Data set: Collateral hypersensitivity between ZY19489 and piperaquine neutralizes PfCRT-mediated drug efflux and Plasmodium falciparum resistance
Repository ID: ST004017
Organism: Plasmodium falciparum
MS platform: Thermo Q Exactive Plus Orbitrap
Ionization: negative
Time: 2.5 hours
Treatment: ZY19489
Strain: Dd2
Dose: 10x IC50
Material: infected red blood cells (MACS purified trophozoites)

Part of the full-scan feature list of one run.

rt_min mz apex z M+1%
17.29 268.119 2.4e5 1 16
17.29 392.264 1.7e5 1 15
17.29 401.339 9.8e4 1 27
17.30 391.268 8.0e4 1 16
17.32 405.283 6.6e5 - -
17.33 404.287 8.0e4 - -
17.33 382.258 7.5e4 1 19
17.35 268.192 1.2e5 1 17
17.35 434.272 7.2e4 - -
17.36 459.381 8.2e4 1 27
17.36 503.388 7.8e4 1 30
17.38 250.182 8.4e4 1 16
17.39 317.245 2.3e5 1 17
17.39 303.193 8.6e4 1 14
17.39 763.365 7.7e4 1 40
17.41 529.423 1.5e5 1 29
17.42 324.255 2.3e5 1 22
17.43 403.282 1.2e5 - -
17.45 342.229 3.4e5 1 19
17.45 264.138 2.9e5 1 13
17.45 282.208 2.0e5 1 17
17.45 294.170 1.5e5 1 12
17.45 429.370 1.3e5 1 25
17.45 362.178 9.4e4 1 12
17.45 388.271 8.7e4 1 23
17.46 310.239 6.4e5 1 20
17.46 499.413 1.9e5 1 30
17.46 636.200 7.9e4 1 25
17.49 332.262 2.1e5 1 18
17.49 376.269 1.8e5 1 14
17.49 351.266 1.2e5 1 20
17.49 375.273 8.5e4 1 16
17.50 284.224 6.5e5 - -
17.54 261.135 1.6e5 - -
17.54 660.246 1.4e5 1 30
17.54 285.227 1.1e5 - -
17.56 445.700 2.8e5 2 48
17.57 892.408 3.1e5 1 43
17.58 256.120 2.7e5 1 12
17.58 350.921 2.2e5 - -
17.58 483.418 8.7e4 1 32
17.59 252.125 1.6e5 1 13
17.59 258.171 1.6e5 1 14
17.59 316.141 1.2e5 1 16
17.59 357.240 1.1e5 - -
17.59 254.104 7.8e4 - -
17.62 278.177 3.7e5 - -
17.63 271.240 1.7e5 1 16
17.63 334.186 1.4e5 1 10
17.64 331.261 1.1e5 - -
17.66 270.135 4.1e5 1 14
17.67 397.308 2.0e5 1 25
17.68 258.135 4.1e5 1 13
17.68 375.279 2.1e5 1 22
17.69 339.302 2.2e5 1 22
17.69 274.130 1.2e5 1 12
17.70 385.308 2.5e5 1 25
17.70 359.256 2.0e5 1 20
17.71 332.209 1.1e5 1 16
17.71 277.193 8.8e4 1 16
17.72 286.203 7.0e4 - -
17.73 250.182 3.6e5 1 17
17.73 288.146 2.6e5 1 13
17.73 289.128 1.0e5 - -
17.74 278.177 3.7e5 1 16
17.74 269.188 1.0e5 1 17
17.74 321.183 1.0e5 1 18
17.74 379.297 9.8e4 1 27
17.74 255.172 7.6e4 - -
17.75 293.140 2.9e5 1 17
17.75 338.198 2.3e5 1 20
17.75 301.214 1.2e5 1 15
17.75 273.171 7.4e4 - -
17.77 529.014 2.6e5 1 23
17.77 317.158 2.0e5 1 8
17.77 435.053 8.5e4 1 27
17.78 318.154 4.0e5 1 11
17.78 439.282 2.2e5 1 24
17.78 334.149 1.5e5 1 12
17.78 294.133 7.8e4 - -
17.78 333.153 7.0e4 - -
17.81 455.277 9.5e4 1 27
17.81 422.303 7.4e4 1 22
17.82 253.156 1.1e5 1 11
17.83 328.250 8.1e4 1 20
17.83 260.187 7.7e4 - -
17.84 356.208 2.6e5 1 19
17.85 332.262 2.2e5 1 17
17.85 266.213 1.1e5 1 16
17.86 276.029 2.1e5 - -
17.86 376.269 9.5e4 - -
17.86 352.248 7.5e4 - -
17.87 286.130 1.5e5 1 15
17.88 260.151 4.7e5 1 14
17.89 338.271 3.3e5 1 21
17.89 700.314 1.0e5 1 36
17.90 282.244 3.3e5 1 20
17.90 302.161 1.2e5 1 14
17.90 551.060 9.2e4 - -
17.90 553.057 6.9e4 - -
17.91 261.134 4.5e5 1 14
17.91 279.019 9.8e4 - -
17.91 338.022 7.5e4 - -
17.92 530.174 5.6e5 1 21
17.92 282.135 3.3e5 1 17
17.92 368.150 1.7e5 - -
17.92 367.154 1.2e5 - -
17.93 509.287 3.1e5 1 26
17.93 481.293 1.6e5 1 26
17.93 502.179 1.5e5 1 22
17.93 370.146 1.5e5 - -
17.93 294.133 1.1e5 - -
17.93 497.287 1.0e5 - -
17.93 369.150 9.7e4 - -
17.93 553.350 7.4e4 - -
17.94 466.329 9.4e4 - -
17.95 441.334 4.4e5 1 30
17.95 385.271 3.1e5 1 21
17.95 278.117 2.1e5 1 12
17.95 467.277 1.6e5 1 25
17.95 539.334 9.2e4 1 31
17.95 254.133 8.9e4 - -
17.95 513.318 7.4e4 - -
17.95 507.288 7.3e4 - -
17.96 359.166 5.7e5 1 8
17.96 270.135 5.1e5 1 13
17.96 330.177 4.3e5 1 12
17.96 403.173 3.4e5 1 11
17.96 404.169 3.2e5 1 12
17.96 424.092 3.2e5 1 14
17.96 527.407 3.0e5 1 29
17.96 473.324 3.0e5 1 28
17.96 346.185 3.0e5 1 17
17.96 400.235 2.8e5 1 23
17.96 566.455 2.5e5 1 38
17.96 288.163 2.4e5 - -
17.96 450.298 2.4e5 1 25
17.96 439.282 2.2e5 1 26
17.96 413.297 2.1e5 - -
17.96 290.158 1.9e5 - -
17.96 386.256 1.9e5 1 23
17.96 523.339 1.9e5 1 23
17.96 522.355 1.8e5 1 23
17.96 610.318 1.7e5 - -
17.96 611.314 1.7e5 1 27
17.96 399.251 1.7e5 1 29
17.96 374.178 1.6e5 - -
17.96 322.133 1.6e5 - -
17.96 509.324 1.5e5 1 33
17.96 345.189 1.4e5 - -
17.96 511.339 1.4e5 1 28
17.96 324.122 1.3e5 - -
17.96 468.344 1.3e5 - -
17.96 336.161 1.3e5 - -
17.96 459.308 1.3e5 1 25
17.96 483.308 1.3e5 1 24
17.96 471.344 1.2e5 1 29
17.96 402.177 1.2e5 - -
17.96 358.170 1.1e5 - -
17.96 373.181 1.1e5 - -
17.96 262.122 1.1e5 - -
17.96 567.307 1.0e5 1 34
17.96 429.278 8.2e4 1 28
17.96 566.311 8.1e4 - -
17.96 541.350 7.7e4 - -
17.96 555.330 7.7e4 1 36
17.96 441.298 7.5e4 - -
17.96 524.371 7.0e4 - -
17.96 412.214 6.9e4 - -
17.96 609.322 6.8e4 - -
17.96 483.344 6.8e4 - -
17.97 256.119 2.8e5 - -
17.97 467.313 1.5e5 1 22
17.97 520.292 1.2e5 - -
17.97 494.324 1.1e5 1 30
17.97 484.340 1.0e5 1 28
17.97 454.328 9.8e4 1 25
17.97 495.309 9.2e4 - -
17.97 257.151 8.5e4 - -
17.97 540.366 8.1e4 1 35
17.99 439.319 2.5e5 1 25
17.99 423.287 3.0e5 1 22
17.99 636.497 1.9e5 1 31
17.99 471.308 1.7e5 1 27
17.99 526.387 9.4e4 1 31
17.99 307.240 8.2e4 - -
17.99 437.303 7.0e4 - -
18.00 612.655 8.0e4 2 72
18.01 409.344 8.7e4 - -
18.02 469.365 1.8e5 1 27
18.02 296.260 1.5e5 1 19
18.02 327.193 9.8e4 - -
18.02 294.244 9.0e4 - -
18.02 497.324 8.4e4 - -
18.02 273.171 8.2e4 - -
18.02 442.207 7.3e4 - -
18.04 507.345 3.6e5 1 28
18.04 370.223 1.1e5 - -
18.06 275.075 1.3e5 - -
18.07 398.032 4.2e5 1 8
18.07 328.177 1.4e5 1 15
18.07 306.193 1.3e5 1 17
18.07 334.180 1.2e5 1 20
18.07 316.169 1.1e5 - -
18.07 254.104 1.1e5 - -
18.07 356.281 1.1e5 - -
18.07 465.298 1.1e5 1 23
18.07 403.298 9.8e4 1 28
18.07 301.178 7.4e4 - -
18.08 321.154 1.6e5 - -
18.08 286.130 1.3e5 - -
18.08 335.147 1.3e5 - -
18.08 488.288 1.1e5 1 22
18.08 361.264 8.7e4 - -
18.08 276.182 8.0e4 - -
18.08 281.188 7.8e4 - -
18.09 264.161 3.4e5 1 17
18.09 347.181 9.7e4 - -
18.09 318.156 7.9e4 - -
18.10 324.183 2.3e5 1 19
18.10 284.151 1.9e5 1 16
18.11 293.115 2.1e5 1 17
18.12 271.131 1.1e5 - -
18.12 332.176 7.6e4 - -
18.13 284.115 1.2e5 - -
18.13 373.235 1.1e5 - -
18.13 250.109 7.5e4 - -
18.14 318.185 2.4e5 1 20
18.14 252.088 2.2e5 1 11
18.14 509.361 2.1e5 1 35
18.16 293.140 2.6e5 1 20
18.16 310.239 1.4e5 1 19
18.16 300.146 1.1e5 - -
18.17 342.193 1.6e5 1 19
18.17 283.175 1.0e5 - -
18.18 345.277 1.4e5 - -
18.19 299.271 3.6e5 1 16
18.19 282.244 2.7e5 1 22
18.19 340.250 1.1e5 1 24
18.20 343.261 4.9e5 1 21
18.20 427.318 1.1e5 1 23
18.21 405.283 5.7e5 1 14
18.21 382.258 1.0e5 - -
18.21 404.287 7.3e4 - -
18.23 291.172 9.8e4 - -
18.24 316.177 4.2e5 1 16
18.24 301.214 2.6e5 1 20
18.24 359.256 2.1e5 1 20
18.24 355.261 1.7e5 1 25
18.24 567.475 1.5e5 1 29
18.24 517.422 1.4e5 1 30
18.24 254.104 1.1e5 - -
18.24 284.309 9.7e4 - -
18.24 584.538 9.3e4 1 43
18.24 567.439 7.3e4 - -
18.24 336.195 7.1e4 - -
18.24 315.193 7.0e4 - -
18.24 271.155 6.8e4 - -
18.25 348.273 2.5e5 1 18
18.25 326.234 2.2e5 1 23
18.25 360.240 1.9e5 1 17
18.25 370.224 1.9e5 1 23
18.25 388.292 1.4e5 - -
18.25 541.423 1.3e5 - -
18.25 529.423 1.1e5 - -
18.25 583.470 1.0e5 1 29
18.25 526.459 7.8e4 - -
18.25 332.208 7.7e4 - -
18.26 417.280 9.5e4 - -
18.26 403.304 7.5e4 - -
18.26 462.283 6.8e4 - -
18.26 252.197 6.7e4 - -
18.27 366.263 5.9e5 1 21
18.27 443.386 2.9e5 1 22
18.27 380.248 2.3e5 1 20
18.27 591.509 1.9e5 1 36
18.27 404.300 1.8e5 - -
18.27 542.454 1.2e5 1 33
18.27 418.277 1.2e5 - -
18.27 344.281 1.1e5 - -
18.27 458.349 9.3e4 - -
18.27 269.151 9.0e4 - -
18.27 330.265 8.6e4 - -
18.27 432.219 7.5e4 - -
18.27 581.454 7.5e4 - -
18.27 531.438 7.1e4 - -
18.27 528.438 7.0e4 - -
18.27 461.287 6.8e4 - -
18.28 351.266 5.6e5 1 21
18.28 428.313 3.8e5 1 24
18.28 527.443 2.9e5 1 26
18.28 317.208 2.6e5 1 19
18.28 404.227 2.1e5 - -
18.28 511.412 2.0e5 1 29
18.28 543.438 1.8e5 1 26
18.28 351.034 1.4e5 - -
18.28 527.407 1.3e5 1 33
18.28 319.138 1.2e5 - -
18.28 457.365 1.0e5 - -
18.28 403.231 9.7e4 - -
18.28 321.154 9.2e4 - -
18.28 352.247 8.5e4 - -
18.28 285.254 7.9e4 - -
18.29 508.412 1.4e5 1 38
18.29 541.386 1.2e5 - -
18.29 375.160 8.8e4 - -
18.29 597.413 7.2e4 - -
18.30 348.201 4.6e5 1 14
18.30 497.433 3.1e5 1 32
18.30 541.350 2.8e5 1 27
18.30 347.205 2.2e5 - -
18.30 522.355 1.9e5 1 32
18.30 284.225 1.7e5 - -
18.30 376.157 1.3e5 - -
18.30 278.154 1.0e5 - -
18.30 553.459 8.9e4 - -
18.30 439.282 8.1e4 - -
18.30 419.168 7.2e4 - -
18.31 347.168 4.8e5 1 13
18.31 485.324 4.4e5 1 26
18.31 353.049 3.8e5 1 20
18.31 466.329 2.6e5 1 22
18.31 485.288 1.9e5 1 26
18.31 447.298 1.9e5 1 28
18.31 284.269 1.7e5 - -
18.31 485.360 1.4e5 1 26
18.31 284.293 1.2e5 - -
18.31 339.182 1.2e5 - -
18.31 318.193 1.1e5 - -
18.31 284.272 9.0e4 - -
18.32 471.308 1.4e5 1 34
18.32 471.344 1.3e5 - -
18.32 259.122 1.0e5 - -
18.32 357.162 7.9e4 - -
18.33 295.155 1.3e5 - -
18.33 255.124 9.4e4 - -
18.33 453.371 8.8e4 - -
18.33 264.138 8.2e4 - -
18.34 565.459 1.9e5 1 37
18.34 273.191 8.7e4 - -
18.34 314.270 7.1e4 - -
18.34 265.156 6.9e4 - -
18.34 484.304 2.1e5 1 24
18.34 465.309 1.3e5 - -
18.34 286.202 1.1e5 - -
18.34 372.203 8.4e4 - -
18.35 316.169 1.2e5 - -
18.36 347.181 1.7e5 - -
18.36 329.170 1.1e5 - -
18.38 297.182 1.6e5 - -
18.38 299.234 1.2e5 - -
18.38 610.191 8.0e4 2 64
18.38 331.186 7.1e4 - -
18.38 612.655 6.9e4 2 70
18.39 323.162 8.2e4 - -
18.40 316.213 3.9e5 1 17
18.41 287.198 1.7e5 - -
18.41 387.324 7.2e4 - -
18.41 261.171 6.9e4 - -
18.42 298.943 6.3e5 - -
18.42 468.309 5.7e5 1 23
18.42 507.345 4.2e5 1 25
18.42 480.345 3.2e5 1 25
18.42 539.334 1.8e5 1 32
18.42 457.329 1.6e5 1 33
18.42 452.314 1.1e5 - -
18.42 533.394 1.1e5 - -
18.42 330.172 8.2e4 - -
18.42 286.130 7.9e4 - -
18.42 566.454 7.2e4 - -
18.42 400.271 7.0e4 - -
18.43 525.355 6.7e5 1 29
18.43 360.162 6.0e5 1 11
18.43 456.308 4.9e5 1 23
18.43 359.166 4.4e5 1 11
18.43 523.340 3.7e5 1 25
18.43 449.303 3.1e5 1 25
18.43 424.092 3.0e5 - -
18.43 469.293 2.8e5 1 25
18.43 404.169 2.8e5 - -
18.43 540.366 2.7e5 1 24
18.43 330.177 2.6e5 - -
18.43 403.173 2.5e5 - -
18.43 524.371 2.2e5 1 23
18.43 473.324 2.1e5 1 22
18.43 485.341 1.9e5 1 32
18.43 511.339 1.8e5 1 27
18.43 400.235 1.8e5 - -
18.43 527.371 1.5e5 1 29
18.43 282.136 1.4e5 - -
18.43 499.303 1.4e5 1 25
18.43 497.324 1.4e5 - -
18.43 324.122 1.3e5 - -
18.43 427.355 1.3e5 1 28
18.43 484.339 1.2e5 - -
18.43 481.293 1.1e5 - -
18.43 399.360 1.1e5 - -
18.43 495.309 1.1e5 - -
18.43 493.329 1.1e5 - -
18.43 386.256 1.1e5 - -
